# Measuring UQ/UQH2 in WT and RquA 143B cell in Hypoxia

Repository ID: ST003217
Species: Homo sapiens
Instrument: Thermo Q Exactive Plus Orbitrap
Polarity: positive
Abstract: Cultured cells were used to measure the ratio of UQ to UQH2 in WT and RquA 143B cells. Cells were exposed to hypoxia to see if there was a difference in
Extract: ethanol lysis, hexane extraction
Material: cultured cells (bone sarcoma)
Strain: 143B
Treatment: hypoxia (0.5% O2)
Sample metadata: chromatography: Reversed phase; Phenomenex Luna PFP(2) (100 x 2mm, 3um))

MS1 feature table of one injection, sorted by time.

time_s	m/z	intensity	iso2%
212	628.531	6.0e4	-
212	732.774	3.8e4	-
212	865.649	5.8e4	-
212	750.639	9.4e4	-
212	858.601	4.6e4	-
213	703.778	8.0e4	-
213	759.455	4.5e4	-
213	840.656	4.9e4	-
214	858.614	4.9e4	-
214	650.474	4.8e4	-
214	777.634	4.3e4	-
214	759.291	3.8e4	-
215	613.615	1.6e5	-
215	615.624	8.5e4	-
215	759.456	4.5e4	-
215	805.567	3.9e4	-
215	839.649	7.1e4	-
215	765.057	4.1e4	-
215	751.555	4.2e4	-
216	865.646	5.6e4	-
216	604.536	6.7e4	-
216	772.069	3.9e4	-
216	827.681	6.0e4	-
216	759.041	4.5e4	-
216	736.473	4.4e4	-
216	616.635	3.8e4	-
216	858.601	4.7e4	-
217	853.681	3.8e4	-
217	827.687	5.9e4	-
217	805.557	4.3e4	-
217	741.553	5.0e4	-
217	884.611	3.7e4	-
217	839.661	4.8e4	-
217	803.514	3.8e4	-
218	628.531	5.1e4	-
218	751.556	4.1e4	-
218	645.545	3.9e4	-
218	839.642	7.5e4	-
218	732.828	4.6e4	-
218	852.684	7.2e4	-
218	613.528	5.0e4	-
218	773.059	4.0e4	-
218	752.050	3.7e4	-
218	804.558	5.1e4	-
218	723.593	4.0e4	-
218	818.594	1.7e5	-
219	786.483	6.5e4	-
219	846.632	5.3e4	-
219	865.646	5.8e4	-
219	844.674	9.5e4	-
219	629.544	7.5e4	-
219	604.621	6.4e4	-
219	840.670	5.6e4	-
219	727.559	6.3e4	-
219	759.456	5.1e4	-
219	788.499	3.8e4	-
220	840.659	5.3e4	-
220	604.608	5.0e4	-
220	601.521	8.1e4	-
220	664.458	6.9e4	-
220	751.548	6.5e4	-
220	793.071	3.8e4	-
221	604.528	5.6e4	-
221	751.051	4.8e4	-
221	839.654	6.8e4	-
221	865.656	7.2e4	-
221	902.566	5.4e4	-
221	761.039	3.7e4	-
221	704.328	5.1e4	-
221	858.601	4.9e4	-
221	805.569	4.5e4	-
221	774.052	3.9e4	-
221	758.213	3.7e4	-
221	600.606	4.8e4	-
221	615.626	9.2e4	-
222	801.660	1.4e5	-
222	629.548	8.3e4	-
222	604.537	8.2e4	-
222	840.578	5.7e4	-
222	732.827	4.3e4	-
222	882.605	4.0e4	-
222	844.529	3.9e4	-
222	759.290	3.9e4	-
222	764.065	3.7e4	-
222	731.044	3.7e4	-
222	860.509	3.8e4	-
222	759.455	5.5e4	-
222	727.558	6.9e4	-
222	803.507	5.0e4	-
222	804.559	6.2e4	-
222	843.719	5.7e4	-
222	767.053	4.4e4	-
223	737.575	4.3e4	-
223	632.642	7.0e4	-
223	856.572	4.1e4	-
223	853.681	4.4e4	-
223	634.477	8.1e4	-
223	827.684	6.9e4	-
223	750.611	1.2e5	-
223	703.321	1.1e5	-
223	840.669	7.5e4	-
223	723.569	7.4e4	-
223	625.518	6.3e4	-
223	628.538	6.1e4	-
223	751.560	5.9e4	-
223	786.299	5.9e4	-
223	890.678	5.7e4	-
223	761.474	5.4e4	-
223	849.657	4.6e4	-
223	760.220	4.1e4	-
223	743.054	4.2e4	-
223	773.061	4.1e4	-
223	893.679	3.9e4	-
223	703.830	1.1e5	-
224	732.825	5.0e4	-
224	741.549	6.1e4	-
224	724.538	6.0e4	-
224	750.046	4.2e4	-
224	606.553	8.1e4	-
224	608.467	6.8e4	-
224	772.067	3.9e4	-
224	737.043	4.0e4	-
224	606.547	6.9e4	-
225	827.690	6.1e4	-
225	758.458	1.2e5	-
225	865.656	6.7e4	-
225	727.555	6.2e4	-
225	732.340	5.7e4	-
225	751.048	4.4e4	-
225	744.060	4.1e4	-
225	905.595	4.1e4	-
225	733.452	3.9e4	-
225	844.536	3.8e4	-
225	761.038	3.7e4	-
225	758.213	3.7e4	-
225	764.067	4.1e4	-
225	803.519	3.8e4	-
225	723.554	9.6e4	-
225	647.456	9.5e4	-
225	840.659	7.1e4	-
225	852.688	7.8e4	-
225	727.561	7.3e4	-
225	751.551	6.6e4	-
225	704.328	4.4e4	-
225	885.551	4.7e4	-
226	865.643	6.7e4	-
226	852.676	7.7e4	-
226	765.055	3.9e4	-
226	760.468	1.3e5	-
226	732.452	1.0e5	-
226	777.635	7.0e4	-
226	759.455	6.3e4	-
226	843.717	6.0e4	-
226	751.562	5.8e4	-
226	759.033	4.7e4	-
226	759.290	4.5e4	-
226	773.062	4.0e4	-
226	678.534	5.6e4	-
226	841.703	5.3e4	-
226	760.221	4.0e4	-
226	752.048	4.0e4	-
226	772.071	3.8e4	-
227	758.204	4.0e4	-
227	786.484	7.5e4	-
227	841.714	6.2e4	-
227	723.558	8.6e4	-
227	689.567	6.8e4	-
227	777.635	6.5e4	-
227	805.560	5.2e4	-
227	740.560	8.2e4	-
227	751.549	6.3e4	-
227	868.684	4.9e4	-
227	760.042	4.0e4	-
227	628.622	3.8e4	-
227	678.529	4.8e4	-
228	647.455	1.5e5	-
228	680.486	4.7e4	-
228	633.634	5.2e4	-
228	777.654	7.6e4	-
228	689.564	4.9e4	-
228	694.564	4.8e4	-
229	703.372	9.3e4	-
229	758.043	3.9e4	-
229	737.566	4.1e4	-
229	902.561	3.9e4	-
229	831.569	7.0e4	-
229	723.576	5.9e4	-
229	714.532	3.7e4	-
229	777.636	7.6e4	-
229	858.597	4.6e4	-
229	840.659	8.1e4	-
229	732.826	5.0e4	-
229	712.494	1.7e5	-
229	841.699	6.6e4	-
229	689.556	6.2e4	-
229	731.570	9.6e4	-
229	606.551	7.3e4	-
229	732.338	6.2e4	-
229	872.708	4.8e4	-
229	896.707	4.7e4	-
